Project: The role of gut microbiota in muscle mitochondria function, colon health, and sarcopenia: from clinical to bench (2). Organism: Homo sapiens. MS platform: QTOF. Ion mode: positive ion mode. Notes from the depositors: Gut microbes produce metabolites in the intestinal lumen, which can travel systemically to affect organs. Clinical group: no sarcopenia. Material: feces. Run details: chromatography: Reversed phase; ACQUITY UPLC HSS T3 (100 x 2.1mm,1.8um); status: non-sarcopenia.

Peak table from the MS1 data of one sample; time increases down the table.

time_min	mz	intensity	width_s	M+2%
0.20	159.0	3.0e2	5	-
0.44	159.0	3.1e2	7	-
0.53	130.2	3.5e2	11	-
0.54	960.0	2.6e2	15	-
0.68	130.1	5.1e2	5	-
0.69	585.0	1.3e3	2	-
0.69	503.0	1.3e3	2	-
0.69	329.0	9.9e2	2	-
0.69	226.1	6.7e2	2	-
0.69	265.0	6.7e2	3	-
0.69	264.0	6.4e2	2	-
0.69	600.9	1.5e3	2	-
0.69	427.0	1.4e3	2	-
0.69	269.0	1.3e3	3	-
0.69	294.9	1.2e3	4	-
0.69	616.9	1.2e3	2	-
0.69	509.0	9.5e2	2	-
0.69	518.9	9.2e2	2	-
0.69	327.9	8.3e2	2	-
0.69	139.9	7.7e2	3	-
0.69	682.9	6.6e2	2	-
0.69	618.9	5.0e2	2	-
0.70	556.9	1.5e3	2	-
0.70	382.9	1.2e3	3	-
0.70	138.9	1.1e3	3	-
0.70	203.0	1.0e3	3	-
0.70	622.9	9.9e2	2	-
0.70	465.0	8.6e2	2	-
0.70	398.9	8.5e2	3	-
0.70	607.0	8.4e2	2	-
0.70	474.9	8.1e2	3	-
0.70	638.9	6.7e2	2	-
0.70	480.9	5.9e2	3	-
0.70	698.9	5.3e2	2	-
0.70	527.0	5.0e2	2	-
0.70	558.9	4.6e2	2	-
0.70	534.9	3.8e2	3	-
0.70	447.0	3.2e2	2	-
0.71	367.0	6.3e2	2	-
0.71	704.9	5.6e2	2	-
0.71	394.9	4.8e2	2	-
0.71	318.9	3.7e2	2	-
0.72	234.9	6.9e2	2	-
0.74	201.9	7.4e2	3	-
0.74	181.0	4.3e2	3	-
0.74	112.9	1.3e3	2	-
0.78	325.2	8.9e2	3	-
0.79	458.9	8.5e2	2	-
0.79	316.9	7.4e2	2	-
0.79	219.0	7.1e2	4	-
0.79	285.0	5.1e2	2	-
0.80	194.0	1.0e3	2	-
0.81	198.1	1.1e3	3	-
0.81	107.1	7.1e2	3	-
0.81	318.2	6.5e2	2	-
0.81	334.2	6.0e2	2	-
0.82	247.2	1.5e3	2	-
0.82	176.0	1.5e3	2	-
0.82	84.1	1.3e3	2	-
0.82	260.1	1.3e3	2	-
0.82	201.2	7.6e2	3	-
0.82	153.1	7.3e2	3	-
0.82	152.0	6.3e2	2	-
0.82	125.0	4.2e2	2	-
0.83	213.1	1.2e3	4	-
0.83	294.0	1.2e3	2	-
0.83	131.1	1.2e3	2	-
0.83	114.1	1.1e3	2	-
0.83	202.2	1.1e3	3	-
0.83	123.1	1.1e3	2	-
0.83	217.1	8.7e2	3	-
0.83	244.1	8.3e2	2	-
0.83	108.1	8.0e2	3	-
0.83	150.1	7.4e2	3	-
0.83	152.1	5.7e2	2	-
0.83	85.0	4.2e2	5	-
0.84	123.1	1.6e3	4	-
0.84	83.0	1.1e3	2	-
0.84	56.1	1.1e3	2	-
0.84	110.1	9.9e2	3	-
0.84	205.1	9.7e2	5	-
0.84	116.1	7.9e2	2	-
0.84	141.1	7.7e2	4	-
0.84	149.1	7.0e2	2	-
0.84	70.1	6.8e2	3	-
0.84	224.1	6.3e2	3	-
0.84	87.0	5.3e2	2	-
0.84	347.1	3.9e2	3	-
0.84	187.2	8.6e2	2	-
0.84	215.1	8.1e2	2	-
0.84	124.1	7.5e2	2	-
0.84	203.1	5.6e2	2	-
0.84	152.1	5.4e2	3	-
0.85	227.1	1.2e3	2	-
0.85	197.1	3.2e2	2	-
0.86	363.1	1.3e3	3	-
0.86	337.0	7.7e2	4	-
0.87	243.0	1.4e3	2	-
0.87	252.2	7.3e2	2	-
0.88	244.0	4.4e2	4	-
0.89	305.0	1.3e3	3	-
0.89	102.1	1.2e3	3	-
0.89	225.0	8.1e2	4	-
0.89	317.0	6.8e2	5	-
0.89	307.0	5.9e2	4	-
0.89	105.1	4.4e2	6	-
0.89	385.0	1.3e3	3	29
0.89	339.0	1.3e3	3	-
0.89	323.0	1.2e3	3	-
0.89	384.0	9.3e2	3	-
0.89	477.0	8.7e2	2	-
0.89	555.0	7.6e2	2	-
0.89	117.0	6.0e2	4	-
0.89	259.2	5.3e2	3	-
0.89	89.1	5.2e2	4	-
0.89	461.0	5.0e2	2	-
0.89	539.0	5.0e2	2	-
0.89	283.1	4.9e2	3	-
0.89	262.1	4.6e2	3	-
0.90	82.0	1.4e3	6	-
0.90	122.5	1.2e3	7	-
0.90	83.5	1.1e3	6	-
0.90	103.1	9.9e2	3	-
0.90	275.0	9.0e2	4	-
0.90	156.1	6.3e2	5	-
0.90	433.0	4.5e2	2	-
0.90	261.0	4.1e2	4	-
0.90	405.0	3.6e2	2	-
0.90	309.0	3.5e2	12	-
0.91	117.0	1.5e3	5	-
0.91	325.2	1.2e3	2	-
0.91	117.1	8.3e2	4	-
0.91	91.5	6.6e2	11	-
0.91	130.5	4.6e2	6	-
0.91	421.0	4.3e2	2	-
0.92	51.5	9.5e2	11	-
0.92	74.5	9.5e2	7	-
0.92	98.5	8.6e2	5	-
0.92	137.5	7.4e2	13	-
0.92	195.0	7.3e2	12	-
0.92	185.2	6.5e2	5	-
0.92	51.0	5.0e2	9	-
0.92	368.0	4.0e2	9	-
0.92	410.0	3.4e2	3	-
0.93	242.0	1.2e3	7	-
0.94	136.0	1.4e3	3	-
0.94	180.0	9.7e2	7	-
0.94	197.0	3.6e2	11	-
0.94	301.2	8.3e2	1	-
0.94	352.0	8.0e2	8	-
0.94	169.1	4.8e2	3	-
0.94	273.0	2.5e2	2	-
0.95	234.0	1.4e3	3	-
0.95	213.1	1.4e3	4	-
0.95	218.1	1.0e3	3	-
0.95	143.1	8.1e2	2	-
0.95	236.2	4.7e2	2	-
0.95	312.1	4.0e2	2	-
0.96	228.2	1.4e3	2	-
0.96	82.1	7.4e2	3	-
0.96	98.5	7.3e2	5	-
0.96	124.0	7.0e2	5	-
0.96	80.1	6.7e2	3	-
0.96	399.1	6.1e2	3	-
0.96	109.1	5.6e2	4	-
0.96	78.0	5.4e2	2	-
0.96	152.1	4.9e2	3	-
0.96	138.1	4.7e2	2	-
0.96	240.1	4.4e2	2	-
0.96	293.0	4.4e2	12	-
0.96	139.1	3.3e2	2	-
0.97	183.1	1.4e3	3	-
0.97	83.0	1.4e3	5	-
0.97	157.1	6.8e2	2	-
0.97	212.1	4.1e2	5	-
0.98	201.2	1.5e3	2	-
0.98	135.1	1.1e3	3	-
0.98	363.2	7.5e2	2	-
0.98	61.0	1.2e3	11	-
0.98	219.1	3.1e2	4	-
0.99	141.1	1.4e3	3	-
0.99	145.0	1.1e3	8	-
0.99	330.0	1.1e3	8	-
0.99	271.0	7.5e2	8	-
0.99	151.0	5.2e2	14	-
1.00	144.1	9.1e2	5	-
1.00	250.0	3.0e2	8	-
1.01	224.1	1.1e3	5	-
1.01	117.0	8.5e2	2	-
1.01	141.1	3.4e2	2	-
1.01	293.0	3.2e2	10	-
1.01	223.0	2.8e2	5	-
1.02	106.0	1.4e3	7	-
1.02	130.1	9.2e2	6	-
1.02	355.1	6.8e2	4	-
1.02	339.1	4.6e2	5	-
1.02	370.0	4.1e2	3	-
1.03	66.0	7.6e2	13	-
1.03	91.0	8.1e2	3	-
1.03	82.0	3.0e2	7	-
1.03	199.1	2.9e2	2	-
1.04	167.1	7.6e2	4	-
1.04	107.1	4.9e2	4	-
1.04	62.0	3.3e2	9	-
1.05	104.1	1.0e3	7	-
1.05	175.1	8.8e2	3	-
1.05	192.1	3.5e2	2	-
1.06	204.1	4.5e2	6	-
1.07	188.2	1.4e3	2	-
1.07	220.1	1.3e3	3	-
1.07	260.2	9.8e2	4	-
1.07	197.1	5.5e2	7	-
1.07	206.1	4.8e2	6	-
1.07	63.0	3.2e2	4	-
1.08	187.2	1.5e3	3	-
1.08	352.2	1.2e3	2	-
1.08	95.1	7.9e2	6	-
1.08	112.1	6.0e2	5	-
1.10	227.1	1.0e3	7	-
1.10	200.1	5.1e2	3	-
1.10	180.1	3.9e2	9	-
1.11	242.0	1.4e3	2	-
1.11	245.1	1.3e3	2	-
1.11	180.0	1.2e3	2	-
1.11	96.0	1.0e3	4	-
1.11	235.1	1.0e3	2	-
1.11	144.1	3.9e2	2	-
1.12	179.1	1.2e3	2	-
1.12	246.2	1.1e3	2	-
1.12	104.1	7.2e2	2	-
1.12	110.1	6.4e2	8	-
1.12	207.1	3.1e2	3	-
1.13	204.1	1.6e3	2	-
1.13	233.1	1.4e3	2	-
1.13	212.1	1.3e3	5	-
1.13	70.1	1.3e3	3	-
1.13	332.2	1.2e3	2	-
1.13	242.1	1.1e3	3	-
1.13	180.1	1.0e3	5	-
1.13	224.1	1.0e3	4	-
1.13	218.1	1.0e3	2	-
1.13	262.1	1.0e3	3	-
1.13	212.1	8.2e2	5	-
1.13	188.2	7.9e2	3	-
1.13	119.0	7.7e2	2	-
1.13	175.1	7.1e2	2	-
1.13	80.1	7.1e2	2	-
1.13	200.1	6.7e2	6	-
1.13	78.0	6.3e2	2	-
1.13	344.2	5.9e2	5	-
1.13	184.1	5.2e2	5	-
1.13	273.1	4.9e2	7	-
1.13	205.1	4.6e2	14	-
1.13	217.1	4.4e2	4	-
1.13	175.0	4.2e2	3	-
1.13	209.1	4.0e2	7	-
1.13	102.1	3.9e2	3	-
1.13	267.1	3.8e2	4	-
1.13	269.2	3.5e2	4	-
1.13	296.1	9.6e2	5	-
1.13	263.1	9.3e2	4	-
1.13	256.1	8.7e2	3	-
1.13	164.1	7.8e2	2	-
1.13	116.1	7.8e2	3	-
1.13	260.2	7.2e2	2	-
1.13	254.1	6.4e2	5	-
1.13	143.0	5.8e2	3	-
1.13	238.1	5.6e2	6	-
1.13	272.1	5.5e2	3	-
1.13	242.1	5.2e2	6	-
1.13	274.1	4.8e2	2	-
1.13	253.1	4.3e2	2	-
1.13	244.1	3.9e2	7	-
1.13	311.1	3.7e2	3	-
1.13	347.1	3.3e2	5	-
1.13	298.1	3.3e2	2	-
1.13	172.1	3.2e2	2	-
1.13	192.1	3.2e2	2	-
1.14	113.0	1.4e3	2	-
1.14	116.1	1.2e3	3	-
1.14	247.1	8.7e2	3	-
1.14	270.2	7.8e2	3	-
1.14	210.1	7.8e2	5	-
1.14	120.0	6.7e2	4	-
1.14	289.1	6.3e2	3	-
1.14	258.1	6.0e2	5	-
1.14	352.2	5.5e2	3	-
1.14	248.1	2.8e2	4	-
1.15	283.1	1.2e3	4	-
1.15	186.1	1.1e3	5	-
1.15	70.1	1.0e3	3	-
1.15	173.0	8.5e2	3	-
1.15	71.0	5.8e2	3	-
1.15	211.1	3.6e2	4	-
1.15	236.1	3.0e2	2	-
1.16	184.1	1.3e3	2	-
1.16	157.0	1.3e3	3	-
1.16	141.0	5.8e2	2	-
1.16	244.2	4.1e2	2	-
1.16	240.1	3.9e2	5	-
1.16	278.1	3.9e2	3	-
1.16	71.0	3.4e2	2	-
1.16	279.1	3.4e2	3	-
1.16	257.1	3.2e2	5	-
1.16	207.1	3.0e2	5	-
1.17	199.0	1.0e3	5	-
1.17	237.1	8.2e2	3	-
1.17	234.1	8.2e2	3	-
1.17	210.1	7.4e2	5	-
1.17	277.0	6.9e2	6	-
1.17	209.1	5.3e2	3	-
1.17	251.1	3.9e2	4	-
1.17	172.1	3.1e2	3	-
1.17	262.1	2.4e2	3	-
1.18	77.0	1.6e3	4	-
1.18	164.1	1.3e3	7	-
1.18	246.2	1.2e3	4	-
1.18	247.1	1.1e3	3	-
1.18	200.1	7.7e2	6	-
1.18	208.1	6.4e2	34	-
1.18	126.0	5.0e2	3	-
1.18	452.1	4.8e2	3	-
1.18	260.2	4.8e2	2	-
1.18	255.1	4.4e2	6	-
1.18	353.1	3.2e2	2	-
1.18	201.1	3.2e2	5	-
1.18	223.1	3.1e2	8	-
1.18	322.2	2.8e2	2	-
1.18	266.1	2.4e2	4	-
1.18	534.1	1.4e3	3	-
1.18	103.1	1.3e3	2	-
1.18	234.1	1.3e3	6	-
1.18	84.1	1.3e3	12	-
1.18	81.1	1.0e3	5	-
1.18	343.1	9.8e2	3	-
1.18	188.2	9.4e2	4	-
1.18	213.1	9.4e2	6	-
1.18	272.1	8.2e2	2	-
1.18	519.2	7.4e2	2	-
1.18	221.1	7.2e2	7	-
1.18	240.1	7.0e2	8	-
1.18	104.1	6.9e2	11	-
1.18	237.1	6.9e2	6	-
1.18	176.1	6.8e2	4	-
1.18	278.1	6.7e2	4	-
1.18	198.1	6.4e2	5	-
1.18	214.0	6.1e2	8	-
1.18	224.1	6.0e2	4	-
1.18	419.1	5.6e2	3	-
1.18	437.1	5.2e2	3	-
1.18	225.1	4.9e2	9	-
1.18	503.2	4.7e2	2	-
1.18	341.1	4.4e2	2	-
1.18	67.1	4.2e2	5	-
1.18	102.1	4.1e2	6	-
1.18	329.1	3.8e2	2	-
1.18	308.1	3.7e2	4	-
1.18	330.1	3.7e2	4	-
1.18	131.1	3.5e2	2	-
1.18	82.0	3.5e2	4	-
1.18	294.2	3.5e2	10	-
1.18	403.1	3.4e2	2	-
1.18	286.1	2.9e2	4	-
1.18	214.1	2.5e2	4	-
1.19	81.0	6.9e2	4	-
1.19	138.1	5.4e2	10	-
1.19	252.1	5.0e2	3	-
1.19	276.1	4.5e2	8	-
1.19	284.1	3.0e2	4	-
1.20	209.1	1.5e3	4	-
1.20	185.1	9.7e2	3	-
1.20	243.1	9.4e2	5	-
1.20	253.1	6.9e2	5	-
1.20	346.2	3.1e2	4	-
1.21	57.0	7.0e2	10	-
1.21	308.2	3.7e2	4	-
1.21	275.0	3.7e2	8	-
1.21	225.1	3.5e2	5	-
1.21	135.0	3.3e2	7	-
1.22	107.1	5.7e2	7	-
1.22	496.1	3.7e2	4	-
1.22	205.1	3.5e2	10	-
1.23	305.1	5.4e2	4	-
1.23	336.0	3.8e2	2	-
1.23	321.1	1.2e3	4	-
1.24	239.0	1.1e3	5	-
1.24	346.2	9.9e2	4	-
1.24	236.0	9.2e2	3	-
1.24	114.0	5.5e2	3	-
1.24	261.1	5.4e2	4	-
1.24	149.0	4.9e2	4	-
1.24	103.1	3.4e2	3	-
1.25	178.1	1.0e3	3	-
1.25	174.1	5.4e2	5	-
1.25	206.1	3.4e2	9	-
1.26	264.1	9.2e2	5	-
1.26	94.1	4.6e2	13	-
1.26	280.1	4.1e2	6	-
1.26	215.1	3.6e2	4	-
1.27	222.1	8.4e2	13	-
